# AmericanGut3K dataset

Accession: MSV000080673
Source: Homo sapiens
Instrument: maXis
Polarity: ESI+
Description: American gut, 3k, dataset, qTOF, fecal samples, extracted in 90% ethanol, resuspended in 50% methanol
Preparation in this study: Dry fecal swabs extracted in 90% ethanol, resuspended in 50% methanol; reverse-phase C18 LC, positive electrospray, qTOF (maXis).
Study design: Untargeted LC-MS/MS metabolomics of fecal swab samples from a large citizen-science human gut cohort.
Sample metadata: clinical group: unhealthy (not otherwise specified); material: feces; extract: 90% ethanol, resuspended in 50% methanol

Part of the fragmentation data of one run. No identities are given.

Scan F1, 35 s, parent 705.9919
strong (>30%): 644.0092 645.0195 705.9861
medium (5-30%): 86.0940 206.9672 226.9803 371.4176 413.4030 537.8349 602.0168 604.0573 643.9237 659.2132 682.8967

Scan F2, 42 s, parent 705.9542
strong (>30%): 644.0141
medium (5-30%): 84.9603 355.8615 478.0019 529.1259 550.4366 562.0172 582.0090 602.0104 643.9011 645.0067 646.0112 689.1929 703.0363

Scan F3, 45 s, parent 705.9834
strong (>30%): 644.0132
medium (5-30%): 84.9037 84.9608 180.9853 354.9496 412.8103 455.9839 602.0170 608.8428 645.0223 645.9458 646.0123 677.9333 685.9769

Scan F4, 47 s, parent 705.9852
strong (>30%): 644.0115 705.9897
medium (5-30%): 86.9091 214.0050 248.9174 347.9506 539.4254 595.0800 601.5995 602.0152 645.0125 646.0245 648.0402
weak (<5%): 191.0180

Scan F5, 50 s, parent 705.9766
strong (>30%): 644.0110 705.9838
medium (5-30%): 80.9493 84.9170 348.7064 466.8422 506.7532 545.1659 582.0121 602.0345 645.0228 655.0099 662.1930 690.0067

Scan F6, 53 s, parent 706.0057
strong (>30%): 644.0156
medium (5-30%): 271.9438 354.8677 373.9684 422.0332 518.0166 530.6703 564.8762 602.0176 642.0978 645.0002 682.2242 685.9712 689.9990

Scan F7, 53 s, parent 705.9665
strong (>30%): 644.0135 645.0034
medium (5-30%): 270.9419 307.2988 395.0220 456.8907 476.0018 491.8649 583.0497 602.0317 625.0589 643.9491 645.0629 646.0089

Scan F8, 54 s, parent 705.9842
strong (>30%): 644.0097 705.9816
medium (5-30%): 228.9759 230.0004 246.0005 292.9638 353.9567 383.9632 437.9916 471.4820 622.0291 643.8504 645.0142 685.9935

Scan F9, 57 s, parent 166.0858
strong (>30%): 84.9598 120.0821 166.0894
medium (5-30%): 102.9748 107.0527 121.0835 125.9896 131.0531 142.9468 143.9676 143.9987 144.0156 146.9317
weak (<5%): 149.0665

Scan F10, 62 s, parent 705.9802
strong (>30%): 644.0117 705.9802
medium (5-30%): 245.9860 246.9196 274.9314 376.8432 451.1497 482.9780 590.8045 602.0192 637.7279 645.0145 659.9861 697.9222

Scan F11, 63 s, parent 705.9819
strong (>30%): 644.0144 705.9827
medium (5-30%): 80.9476 88.0761 88.1155 339.9499 393.9740 455.8667 471.7869 500.7751 602.0068 621.9745 640.8706 645.0187

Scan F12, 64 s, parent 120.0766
strong (>30%): 76.9549 78.9839 96.9853 96.9999 103.0570 105.0472

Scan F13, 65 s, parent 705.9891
strong (>30%): 644.0109 705.9830
medium (5-30%): 84.9616 90.0922 204.9748 267.9453 373.9273 538.0045 572.8456 582.9944 599.6732 602.0202 606.0772 645.0106

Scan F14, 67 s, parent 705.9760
strong (>30%): 644.0065 705.9864
medium (5-30%): 165.0032 347.3473 518.0242 542.0146 573.9833 591.8884 602.0248 642.9290 644.1579 645.0172 646.0117 680.6259

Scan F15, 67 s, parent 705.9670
strong (>30%): 644.0093
medium (5-30%): 374.8276 387.9153 521.9974 602.0187 620.4818 629.0426 631.3630 645.0259 646.0325 658.9144
weak (<5%): 229.9164 546.0427 562.0118

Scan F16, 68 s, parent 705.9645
strong (>30%): 644.0143
medium (5-30%): 186.9619 270.9227 332.1512 436.8611 477.1329 497.8825 517.9984 520.0035 602.0278 637.9413 645.0120 667.8993 685.9725

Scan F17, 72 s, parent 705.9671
strong (>30%): 644.0126
medium (5-30%): 350.9547 562.0180 602.0184 622.0218 645.0057 646.0269
weak (<5%): 205.9556 247.9340 248.9021 348.2758 648.4014 685.9725 686.9575

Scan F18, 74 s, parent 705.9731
strong (>30%): 644.0148 705.9803
medium (5-30%): 311.9393 436.0027 459.2047 518.0023 536.7472 581.9976 589.7778 602.0254 602.9459 610.8038 645.0171 685.9844

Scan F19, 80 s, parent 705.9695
strong (>30%): 644.0104 705.9759
medium (5-30%): 251.2383 288.9378 306.8510 311.9476 496.9807 533.5402 582.0109 602.0270 644.8347 644.9388 645.0192 646.0290

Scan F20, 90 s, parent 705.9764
strong (>30%): 644.0082 705.9817
medium (5-30%): 216.0322 582.0186 602.0245 602.0547 644.9940
weak (<5%): 378.9578 380.2781 391.9611 454.0396 615.0092 643.8853 684.2771

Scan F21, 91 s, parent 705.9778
strong (>30%): 644.0144 705.9825
medium (5-30%): 501.5580 530.8937 602.0241 628.7821 645.0128
weak (<5%): 250.9868 276.9079 338.9119 455.9868 540.0030 580.7108 607.4470

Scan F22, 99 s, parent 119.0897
strong (>30%): 78.9856 96.9940 115.0019

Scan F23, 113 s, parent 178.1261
strong (>30%): 178.1224
medium (5-30%): 91.0550 119.0498
weak (<5%): 97.9909

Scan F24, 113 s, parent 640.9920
strong (>30%): 505.8576 602.0292
medium (5-30%): 182.9674 246.9368 268.9867 314.8813 331.9611 375.9446 400.8187 475.9932 513.1227 593.7776 605.0276 622.0226

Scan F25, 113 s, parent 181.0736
strong (>30%): 181.0712
medium (5-30%): 84.9578 95.9716 113.9537 125.9700 138.0610 138.9604 141.0885 141.9588 159.9638 163.1014 163.9373 177.9705 178.0598

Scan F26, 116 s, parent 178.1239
strong (>30%): 178.1213
medium (5-30%): 91.0573 119.0472 150.0159 158.9687
weak (<5%): 84.9594 93.0346 113.0204 136.9331 160.1161

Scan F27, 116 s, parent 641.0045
strong (>30%): 165.9420 188.9654 244.9972 269.9365 288.9254 367.9478 374.2913 414.9603 460.1973 492.7477 577.0191 583.9003 602.0054 641.0079

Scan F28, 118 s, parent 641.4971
strong (>30%): 193.9572 247.9368 269.9382 288.9019 362.9560 383.9851 460.9787 496.8403 518.9126 562.0081 602.0267 604.0022 604.0399
medium (5-30%): 255.0961

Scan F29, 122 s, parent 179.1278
strong (>30%): 119.0437 179.1255
medium (5-30%): 91.0557 95.9718 101.0602 120.0533 151.1151 154.9400 155.9753

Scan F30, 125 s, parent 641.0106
strong (>30%): 582.0253 602.0228
medium (5-30%): 212.9203 259.9326 345.0880 406.9410 441.9893 456.9897 469.9821 477.8057 491.9350 532.9487 575.1393 577.9377

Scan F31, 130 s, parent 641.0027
strong (>30%): 577.0585 602.0204 641.0031
medium (5-30%): 183.9754 229.9194 243.1061 310.9583 380.7614 453.9693 454.0224 521.7921 580.9308 603.0214 622.9998

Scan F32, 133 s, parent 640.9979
strong (>30%): 602.0363 640.9970
medium (5-30%): 174.9181 212.9786 274.9419 354.0714 384.0286 422.4762 554.9076 555.9853 566.3263 569.4173 603.0543 622.0208

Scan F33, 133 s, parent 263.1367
strong (>30%): 261.1315 263.1367
medium (5-30%): 165.1654 218.2130
weak (<5%): 119.0841 164.9651 165.9729 205.0995 232.8570 238.8680

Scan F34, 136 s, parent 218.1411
strong (>30%): 84.0797 109.1039 110.9313 126.1280 135.0197 145.0605 175.0325 186.9283 195.9495 196.0470 200.1324

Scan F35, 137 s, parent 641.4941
strong (>30%): 98.9834 276.8778 601.9638 602.0223
medium (5-30%): 149.0925 271.9511 331.0064 386.3073 393.1008 409.1146 436.9847 455.9939 484.3806 602.1052

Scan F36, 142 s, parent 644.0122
strong (>30%): 641.0046 644.0135
medium (5-30%): 212.9247 269.9349 346.1740 379.0013 560.5025 600.4880 602.0106 603.0176 641.0992 642.2944
weak (<5%): 225.9675 276.0184

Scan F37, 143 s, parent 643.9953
strong (>30%): 602.0338 641.0032
medium (5-30%): 192.9664 194.0698 247.0548 275.9213 277.0806 399.8957 414.9511 457.0166 538.0126 541.6946 580.9918 641.4929

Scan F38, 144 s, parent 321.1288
strong (>30%): 319.1378 321.1334
medium (5-30%): 107.0460 171.1177 174.9807 188.0810 223.0812 230.0528 238.8923 244.1237 251.0802 255.0679 261.1327 262.1369

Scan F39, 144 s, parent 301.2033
strong (>30%): 89.0593 133.0856 283.1758
medium (5-30%): 177.1130 195.1259 284.1810
weak (<5%): 100.0752 134.0903 235.0625 239.1454 265.1033 265.9924 282.0428 285.1775

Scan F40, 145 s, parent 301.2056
strong (>30%): 133.0858 283.1754
medium (5-30%): 89.0596 177.1128 284.1772
weak (<5%): 90.0626 134.0895 160.9929 195.1253 219.0052 239.1505 243.0388 284.1398 285.1829

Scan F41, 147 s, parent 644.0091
strong (>30%): 602.0261 644.0135
medium (5-30%): 188.9620 227.9196 286.9965 291.9262 345.9109 453.9938 504.9772 539.4952 603.0269 623.0508 641.0056 641.5228

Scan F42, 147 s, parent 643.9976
strong (>30%): 483.4471 602.0225 640.9958 641.9918
medium (5-30%): 223.1427 291.0027 378.7993 430.0565 463.1588 496.0797 526.0131 562.0261 620.9599 638.0074

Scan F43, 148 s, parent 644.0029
strong (>30%): 644.0085
medium (5-30%): 184.9693 304.0521 317.9528 449.0294 471.8640 475.2561 534.1708 565.6443 582.0172 614.9741 631.0121 640.9993 641.5077

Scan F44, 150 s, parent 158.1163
strong (>30%): 158.1185
medium (5-30%): 77.0057 90.9750 97.1013 106.9904 124.9640 129.9539 133.9764 140.1027 143.0723 146.9615
weak (<5%): 95.0145 115.9406 125.0037

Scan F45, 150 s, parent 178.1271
strong (>30%): 178.1240
medium (5-30%): 91.0559 119.0508 133.0706 136.9276 137.9645 145.0894 155.9739 159.0104 161.0777 172.9533 176.0066
weak (<5%): 117.9360

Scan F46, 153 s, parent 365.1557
strong (>30%): 363.1620 365.1574
medium (5-30%): 119.0915 182.0792 205.0809 251.0796 297.0708 319.1550 352.0323
weak (<5%): 139.0087 149.0189 164.9208 345.1405 361.2317

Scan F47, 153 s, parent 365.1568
strong (>30%): 363.1620
medium (5-30%): 305.1621 365.1582
weak (<5%): 179.0877 233.0666 236.0422 281.1527 289.0783 337.1741 349.2056 363.1082 363.2281

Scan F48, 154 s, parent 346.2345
strong (>30%): 89.0599 133.0867 327.2011
medium (5-30%): 134.0905 177.1138 221.1414 283.1766 328.2067 344.2227
weak (<5%): 90.0616 131.0763 239.1494 284.1043 329.2079

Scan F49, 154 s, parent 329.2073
strong (>30%): 89.0601 133.0871 177.1116 327.2026
medium (5-30%): 134.0903 178.1034 221.1411 265.1745 283.1754
weak (<5%): 90.0653 117.0931 156.0051 182.9233 239.1487

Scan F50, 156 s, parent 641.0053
strong (>30%): 602.0087 602.0413 641.0024
medium (5-30%): 193.9754 203.0700 311.0086 331.9474 347.1838 373.9611 511.9515 540.0151 582.5695 637.9159 637.9933

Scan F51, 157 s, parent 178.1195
strong (>30%): 178.1229
medium (5-30%): 84.0801 120.0534 131.0011 132.0981 141.9601 154.9442

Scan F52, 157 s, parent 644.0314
strong (>30%): 566.4200 602.0163 641.0044
medium (5-30%): 167.1145 257.8613 274.1962 319.0652 395.9924 402.3949 511.0276 534.0135 603.0250 639.9838 641.4923

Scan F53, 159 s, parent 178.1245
strong (>30%): 178.1226
medium (5-30%): 88.0099 97.8662 119.0474
weak (<5%): 135.9731

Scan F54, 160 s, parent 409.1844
strong (>30%): 407.1881 409.1832
weak (<5%): 122.0752 153.0543 161.0235 189.0483 276.9800 278.0479 325.1527 333.2276 349.1806 354.8664 380.0264 407.6754

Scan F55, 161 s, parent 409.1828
strong (>30%): 407.1900
medium (5-30%): 349.1848 409.1841
weak (<5%): 147.0473 217.0921 299.8709 301.8003 339.2211 345.1083 350.1910 351.1984 367.2047 399.0140 407.1198

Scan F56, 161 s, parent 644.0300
strong (>30%): 641.0071
medium (5-30%): 185.0575 243.0723 322.9775 339.0133 392.0950 400.0261 411.8356 488.0335 505.2117 571.0847 602.0239 622.0267 641.5129

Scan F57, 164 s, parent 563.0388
strong (>30%): 293.0139
medium (5-30%): 271.0299 294.0161 295.0117
weak (<5%): 156.0123 253.9906 293.0764 296.0183 308.9909 309.9927 311.0340 363.0119 527.8625

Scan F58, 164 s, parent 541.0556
strong (>30%): 156.0117 271.0328
medium (5-30%): 272.0332 273.0298
weak (<5%): 92.0506 108.0455 116.0285 157.0144 158.0091

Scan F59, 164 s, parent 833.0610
strong (>30%): 293.0141
medium (5-30%): 294.0165 295.0109 563.0378 564.0412
weak (<5%): 271.0309 311.0241 565.0299

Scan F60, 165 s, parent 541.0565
strong (>30%): 156.0108 271.0312
medium (5-30%): 272.0356 273.0271
weak (<5%): 75.0013 108.0426 116.0273 148.0587 158.0076 205.0555 269.1351 344.9995 385.9833 476.9945

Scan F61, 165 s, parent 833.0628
strong (>30%): 293.0135
medium (5-30%): 294.0134 295.0109 563.0413 564.0427
weak (<5%): 271.0296 272.0323 295.9993 308.9802 311.0206 313.0242 565.0386

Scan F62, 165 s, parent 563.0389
strong (>30%): 293.0144
medium (5-30%): 113.0212 140.0216 140.1412 167.0422 294.0150 298.1719 308.9724 311.0234 363.0152 400.3483 443.0013 449.9866 471.9318

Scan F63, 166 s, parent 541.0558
strong (>30%): 156.0114 271.0325
medium (5-30%): 92.0458 109.0507 148.0431 271.1189 272.0295 302.1314 398.0058 427.1310 434.7830 450.9258 477.2628 489.0288

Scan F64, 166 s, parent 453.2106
strong (>30%): 451.2172 453.2113
medium (5-30%): 246.0271 311.0067 325.0078
weak (<5%): 181.0129 231.0851 260.8967 299.9433 305.9554 327.9801 337.2041 341.2339 412.2463

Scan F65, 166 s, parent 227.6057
strong (>30%): 205.0951
medium (5-30%): 109.0985 145.0157 150.0457 156.0083 163.0261 163.9449 174.0787 181.9531 189.0399 190.0452 211.0927 224.9487 225.0643

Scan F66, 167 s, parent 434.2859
strong (>30%): 89.0602 133.0856 415.2543 432.2798
medium (5-30%): 177.1125 221.1390 416.2590 417.2592
weak (<5%): 87.0446 134.0911 265.1614 283.1733 327.2031 371.2326

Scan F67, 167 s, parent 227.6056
strong (>30%): 161.0647 163.0239 205.0908 207.0530
medium (5-30%): 89.0554 117.9784 131.9742 145.0333 183.0772 184.0827 186.9556 186.9992 218.0865 218.9355

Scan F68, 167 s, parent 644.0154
strong (>30%): 644.0104
medium (5-30%): 140.0798 314.1024 318.9828 328.3726 333.9561 345.1530 357.2331 361.1421 547.6160 602.0051 620.1652 641.0115 641.5089

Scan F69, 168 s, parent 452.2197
strong (>30%): 393.2110 452.2178
medium (5-30%): 394.2110
weak (<5%): 171.0357 173.1004 243.0823 277.0832 280.8741 298.8903 382.8005 396.2301 403.9426 405.9835 435.0560

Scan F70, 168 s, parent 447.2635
strong (>30%): 429.2345
medium (5-30%): 87.0449 89.0607 103.0404 133.0854 177.1123 191.0886 279.1335 365.3162 378.9562 385.2151 391.2335 393.2091 430.2413

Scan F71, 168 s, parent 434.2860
strong (>30%): 89.0595 415.2542
medium (5-30%): 133.0872 177.1123 221.1388 327.2063 416.2540 432.2819
weak (<5%): 178.1164 239.1447 265.1596 283.1816 371.2231 417.2564

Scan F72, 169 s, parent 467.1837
strong (>30%): 465.1927
medium (5-30%): 131.0067 229.9225 267.0987 283.0036 294.1336 298.0804 298.8674 341.9354 351.0223 383.1375 405.0183 407.1905 408.1935

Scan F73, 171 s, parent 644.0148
strong (>30%): 644.0161
medium (5-30%): 201.0210 208.9704 209.1006 252.9466 267.7128 354.1648 409.9879 477.9725 539.2725 602.0176 619.9620 641.0092 641.5148

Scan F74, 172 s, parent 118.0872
strong (>30%): 118.0874
medium (5-30%): 86.7825 96.4262 96.5889
weak (<5%): 100.0247 103.4141

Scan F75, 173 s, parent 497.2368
strong (>30%): 495.2415 497.2351
medium (5-30%): 136.9211 412.3058 437.2389 438.2352 443.1024 479.2594 495.1418
weak (<5%): 209.1040 226.1510 261.9005 315.8977 409.8183

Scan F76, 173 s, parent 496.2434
strong (>30%): 437.2358 496.2498
medium (5-30%): 129.9369 156.0745 258.9349 306.1211 356.3670 381.0286 386.9618 393.0002 406.2071 438.2457 462.4857 494.2112

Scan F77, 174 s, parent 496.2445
strong (>30%): 437.2335 496.2468
medium (5-30%): 242.9944 262.9911 295.6798 411.0124 421.2228 438.2423 494.2328
weak (<5%): 191.1790 260.2192 302.1485 322.9079 440.1930

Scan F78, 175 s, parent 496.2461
strong (>30%): 437.2343 496.2496
medium (5-30%): 84.0106 235.0038 247.1517 287.1424 292.0786 306.9963 331.9596 341.2294 379.0190 447.0031 492.4901 493.2856

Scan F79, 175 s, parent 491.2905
strong (>30%): 103.0385 235.1235 437.2456 473.2630 491.2875
medium (5-30%): 133.0868 134.0905 177.1109 247.9977 279.1432 329.0383 411.9775 456.0009 477.9891

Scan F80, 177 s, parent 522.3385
strong (>30%): 89.0599 133.0858 503.3058 520.3342
medium (5-30%): 177.1120 504.3099
weak (<5%): 87.0438 134.0913 221.1398 265.1646 309.1968 459.2794 505.3145 522.3413

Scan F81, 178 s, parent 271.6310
strong (>30%): 110.0584 123.0442 133.9598 170.9162 174.0743 183.0815 205.0942 207.0522 228.0263 233.0651 240.1105 243.9050 249.1150 251.0802

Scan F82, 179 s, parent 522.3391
strong (>30%): 89.0598 133.0856 503.3079 520.3320
medium (5-30%): 134.0876 177.1109 221.1385 265.1662 309.1873 504.3081 522.3374
weak (<5%): 87.0434 239.1509 459.2776

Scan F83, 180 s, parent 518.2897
strong (>30%): 89.0583 133.0875 177.1147 503.3080
medium (5-30%): 103.0401 131.0692 178.1145 235.1123 265.1722 279.1404 283.1531 415.7729 503.2367 504.3068

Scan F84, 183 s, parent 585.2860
strong (>30%): 583.2957 585.2897
medium (5-30%): 218.1243 351.8458 526.2912 558.0183
weak (<5%): 237.9700 309.1473 411.9691 425.8060 512.5623 518.2819 567.6294 583.0721

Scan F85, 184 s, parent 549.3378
strong (>30%): 89.0599 133.0869 177.1142 547.3347
medium (5-30%): 90.0633 135.0898 175.0965 178.1144 219.1207 221.1403 265.1616 266.1711
weak (<5%): 309.1895 503.3200

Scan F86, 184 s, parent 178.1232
strong (>30%): 178.1240
medium (5-30%): 119.0526 136.9277 153.9801 158.9843 159.0821 163.9519

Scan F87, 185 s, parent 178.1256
strong (>30%): 178.1221
medium (5-30%): 91.0536 99.0051 119.0501 128.9608 131.0037 135.9659 136.9288 147.1494 168.0713
weak (<5%): 150.0128 155.0404 160.0009

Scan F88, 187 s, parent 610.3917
strong (>30%): 591.3591 608.3862
medium (5-30%): 89.0600 133.0867 177.1110 592.3629 610.3972
weak (<5%): 87.0444 131.0731 134.0881 221.1363 265.1625 353.2256 593.3719

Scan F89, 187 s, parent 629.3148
strong (>30%): 629.3131
medium (5-30%): 125.0407 142.0078 318.8176 327.7755 337.9483 396.9315 479.0779 505.8899 573.5168 586.0858 601.9841 627.0376 627.3218

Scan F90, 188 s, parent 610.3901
strong (>30%): 89.0598 133.0857 591.3574 608.3841
medium (5-30%): 177.1122 592.3676 610.3900
weak (<5%): 87.0446 134.0898 221.1360 353.2205 591.2805 593.3643 608.2971

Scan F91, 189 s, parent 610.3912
strong (>30%): 89.0596 591.3587 608.3861
medium (5-30%): 133.0873 134.0913 177.1093 178.1194 221.1405 265.1617 463.2419 592.3736 608.3059 610.3985
weak (<5%): 547.3212
